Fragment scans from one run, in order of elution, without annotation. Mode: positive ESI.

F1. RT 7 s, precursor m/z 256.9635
54.9860 = 4
71.9504 = 4
89.0303 = 2
98.9716 = 100
112.9178 = 21
113.9462 = 4
131.0753 = 7
152.9221 = 11
154.9262 = 49
154.9695 = 4
173.1208 = 43
196.8967 = 2
196.9082 = 16
196.9349 = 14
198.9505 = 10
198.9718 = 5
214.9436 = 23
215.1303 = 5
240.1277 = 5

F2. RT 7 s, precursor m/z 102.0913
60.0447 = 100
60.0807 = 9
102.0881 = 76

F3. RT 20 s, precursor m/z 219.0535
54.9863 = 6
71.9498 = 2
98.9713 = 100
158.9892 = 12
159.0253 = 28

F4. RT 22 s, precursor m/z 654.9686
80.9467 = 6
104.9897 = 2
105.0023 = 3
186.9925 = 21
244.9556 = 63
262.9825 = 5
268.9994 = 100
269.0260 = 13
271.9708 = 5
298.9909 = 8
344.9855 = 31
350.9899 = 6
351.0031 = 29
408.9639 = 25
408.9831 = 3
432.9945 = 26
433.0241 = 13
466.9104 = 3
490.9564 = 85
514.9951 = 17
515.0063 = 16
515.0281 = 3
534.9286 = 7
572.9480 = 28
572.9718 = 11
624.9771 = 11

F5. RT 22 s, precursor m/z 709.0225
104.9936 = 4
134.9984 = 13
186.9915 = 16
217.0009 = 6
268.9979 = 20
269.0193 = 5
299.0050 = 66
381.0113 = 15
389.1644 = 6
433.0129 = 6
463.0110 = 15
463.0357 = 8
515.0240 = 9
545.0092 = 62
627.0142 = 5
627.0260 = 7
630.9748 = 2
630.9897 = 7
648.9797 = 5
690.9804 = 10
709.0270 = 100

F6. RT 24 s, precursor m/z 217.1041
98.9753 = 10
111.0454 = 5
135.0015 = 21
135.0197 = 7
155.0695 = 6
157.0139 = 3
173.0799 = 2
217.1044 = 100

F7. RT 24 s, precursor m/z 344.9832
104.9920 = 22
180.9782 = 2
262.9811 = 100
328.0048 = 2
328.0817 = 7
344.9830 = 99

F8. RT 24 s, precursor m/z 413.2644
104.9893 = 2
167.0051 = 3
189.0401 = 2
249.1522 = 3
301.1430 = 13
307.1236 = 3
330.9648 = 4
331.0136 = 2
331.1433 = 5
344.9849 = 3
378.1713 = 2
413.2631 = 100

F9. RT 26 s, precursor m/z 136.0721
65.0415 = 37
68.9786 = 2
77.0434 = 12
94.0721 = 4
109.0110 = 55
136.0739 = 100

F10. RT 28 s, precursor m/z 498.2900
111.0927 = 5
155.0623 = 8
173.0815 = 8
217.1110 = 15
261.1268 = 5
393.2215 = 6
481.2673 = 27
498.2845 = 100

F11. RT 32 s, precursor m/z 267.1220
55.0606 = 11
57.0391 = 14
69.0349 = 42
73.0292 = 3
77.0396 = 6
83.0512 = 3
85.0292 = 53
91.0557 = 19
93.0709 = 49
98.9840 = 17
111.0457 = 8
121.0661 = 100
129.0529 = 19
131.1046 = 17
147.0613 = 13
207.0479 = 11
225.1160 = 6

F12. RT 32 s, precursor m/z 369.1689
84.0853 = 4
95.0516 = 2
105.0696 = 22
105.0820 = 5
185.0982 = 9
259.9117 = 4
308.9653 = 8
369.1644 = 100

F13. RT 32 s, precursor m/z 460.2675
69.0357 = 1
74.0995 = 11
117.0854 = 1
119.0863 = 23
133.0674 = 3
135.0805 = 8
281.1375 = 3
415.2077 = 44
460.2672 = 100

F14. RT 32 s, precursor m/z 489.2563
60.0820 = 12
100.1130 = 56
102.1264 = 91
102.1343 = 100
103.0882 = 20
103.1056 = 8
103.1333 = 87
264.8982 = 39

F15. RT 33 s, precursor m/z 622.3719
219.1736 = 100
236.1627 = 3
387.1792 = 11
622.3726 = 93

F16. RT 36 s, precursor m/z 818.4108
119.0854 = 11
135.0793 = 2
281.1367 = 6
295.1200 = 2
387.1793 = 24
404.2057 = 14
415.2093 = 100
432.2341 = 52
818.4091 = 28

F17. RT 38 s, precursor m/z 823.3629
409.1617 = 16
437.1900 = 100
823.3704 = 25

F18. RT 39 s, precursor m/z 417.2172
91.0574 = 2
107.0840 = 1
117.0700 = 2
119.0862 = 58
120.0890 = 39
121.0923 = 9
129.0539 = 2
135.0796 = 5
136.0841 = 4
137.0829 = 2
190.9458 = 1
252.9451 = 2
296.9354 = 1
356.9408 = 2
372.9427 = 1
417.2184 = 100

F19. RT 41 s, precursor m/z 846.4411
119.0861 = 8
135.0810 = 3
281.1367 = 5
415.2088 = 100
432.2368 = 37
846.4377 = 20

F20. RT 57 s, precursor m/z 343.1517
88.1130 = 6
100.1148 = 4
105.0331 = 29
163.0751 = 100
178.8937 = 8
181.0143 = 3
194.9326 = 5
222.8831 = 10
236.9343 = 4
260.9610 = 6
280.9251 = 15
282.9780 = 68
283.0068 = 19
298.9224 = 6

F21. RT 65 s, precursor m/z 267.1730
80.9762 = 10
98.9847 = 100
123.0795 = 3
124.0632 = 2
146.9162 = 8
146.9882 = 6
155.0466 = 18
166.0814 = 5
166.0959 = 3
180.0831 = 4
184.1445 = 3
197.1047 = 3
207.0253 = 4
211.1081 = 15
225.1549 = 6
249.1874 = 6
267.1695 = 52

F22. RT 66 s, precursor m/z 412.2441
59.0489 = 3
59.0596 = 8
83.0850 = 4
87.0473 = 2
88.1095 = 12
100.1118 = 100
101.0682 = 4
175.1343 = 3
180.9774 = 6
231.9207 = 14
247.8859 = 3
271.9370 = 25
282.8958 = 5
289.9290 = 4
307.9349 = 17
325.2785 = 8
351.9553 = 26
351.9904 = 6
371.1590 = 8
377.2753 = 6
377.3025 = 23
394.2887 = 4
395.2607 = 26
395.3811 = 30
412.2425 = 41

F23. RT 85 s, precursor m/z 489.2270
77.0536 = 2
100.1142 = 4
105.0705 = 37
111.0432 = 2
119.0459 = 2
119.0620 = 2
121.0656 = 9
185.0981 = 3
211.0618 = 2
236.9728 = 5
249.1152 = 10
293.0860 = 5
297.0325 = 15
306.8477 = 5
322.9638 = 5
332.8443 = 3
332.8649 = 3
341.0154 = 3
341.0362 = 3
366.9838 = 11
368.9047 = 3
368.9603 = 1
369.1625 = 9
369.1803 = 6
383.1490 = 2
385.0017 = 1
385.0239 = 4
392.3519 = 3
428.8829 = 3
428.9735 = 5
429.0159 = 2
429.0554 = 3
429.0927 = 5
471.0319 = 6
472.3301 = 10
489.2242 = 100

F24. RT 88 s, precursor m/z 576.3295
88.1134 = 40
395.8795 = 1
410.1626 = 1
419.2176 = 1
455.9517 = 3
479.3924 = 2
496.4237 = 4
559.3767 = 6
559.4166 = 1
559.4446 = 1
576.3315 = 100

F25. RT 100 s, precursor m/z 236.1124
57.0751 = 5
58.0737 = 4
74.9327 = 4
95.0488 = 3
98.9769 = 6
99.0441 = 3
113.0601 = 4
115.9577 = 3
134.0320 = 3
134.9865 = 4
152.0494 = 2
153.0237 = 2
157.9085 = 5
158.0127 = 7
159.0643 = 100
176.0327 = 6
180.1111 = 9
194.1286 = 5
194.1651 = 2
201.0936 = 4
217.9804 = 3
218.0512 = 3
219.0578 = 4
219.0933 = 6
219.1101 = 5
219.1601 = 6
236.1145 = 56

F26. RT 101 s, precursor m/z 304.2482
55.0575 = 4
55.0626 = 3
69.0346 = 2
69.0716 = 36
71.0526 = 4
83.0868 = 4
88.1141 = 4
89.0614 = 3
98.9752 = 4
99.0108 = 2
104.9968 = 2
111.1171 = 82
113.0605 = 67
140.0134 = 3
140.0361 = 3
157.0864 = 2
159.0272 = 2
183.9518 = 12
184.0291 = 3
199.1684 = 100
200.0219 = 2
203.0518 = 2
205.1184 = 3
220.1092 = 4
243.9647 = 2
244.0075 = 5
244.0396 = 3
262.9831 = 8
269.1431 = 3
269.2435 = 9
287.0975 = 2
287.1481 = 16
287.1876 = 4
287.2239 = 33
287.2506 = 8
304.2484 = 36

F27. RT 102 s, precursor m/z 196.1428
54.9397 = 3
55.9460 = 2
69.9626 = 16
71.9427 = 9
112.0508 = 8
113.9512 = 100
113.9826 = 3
136.0485 = 3
154.0994 = 6
154.9780 = 80
179.0680 = 4
196.1414 = 15

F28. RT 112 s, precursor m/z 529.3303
86.0972 = 2
104.1074 = 9
136.9290 = 1
162.9489 = 2
181.0260 = 1
184.0678 = 1
203.0605 = 1
236.9824 = 1
240.0999 = 1
286.9374 = 1
309.2083 = 2
316.9617 = 1
327.2912 = 3
366.1818 = 1
433.2038 = 1
433.2622 = 1
433.2881 = 1
445.2036 = 4
489.2244 = 3
492.2802 = 4
492.3447 = 13
499.7863 = 6
499.8426 = 1
527.6286 = 1
529.3278 = 100

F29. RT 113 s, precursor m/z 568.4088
104.1077 = 2
184.0725 = 13
492.3438 = 7
510.3543 = 100
568.4058 = 13

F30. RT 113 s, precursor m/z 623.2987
86.0964 = 1
104.1079 = 8
177.9199 = 1
195.9350 = 1
236.9977 = 1
251.9642 = 1
297.0091 = 1
400.1521 = 1
430.1595 = 3
448.1586 = 1
448.1826 = 4
460.1648 = 1
492.3430 = 12
496.7518 = 1
504.2123 = 5
507.2527 = 22
510.3438 = 1
563.2773 = 27
605.3038 = 1
623.2981 = 100

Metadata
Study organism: Homo sapiens
Study: Metabolomics Workbench ST000708 - GNPS - Metabolic effects of weight reduction of very low energy diet vs dietary counseling
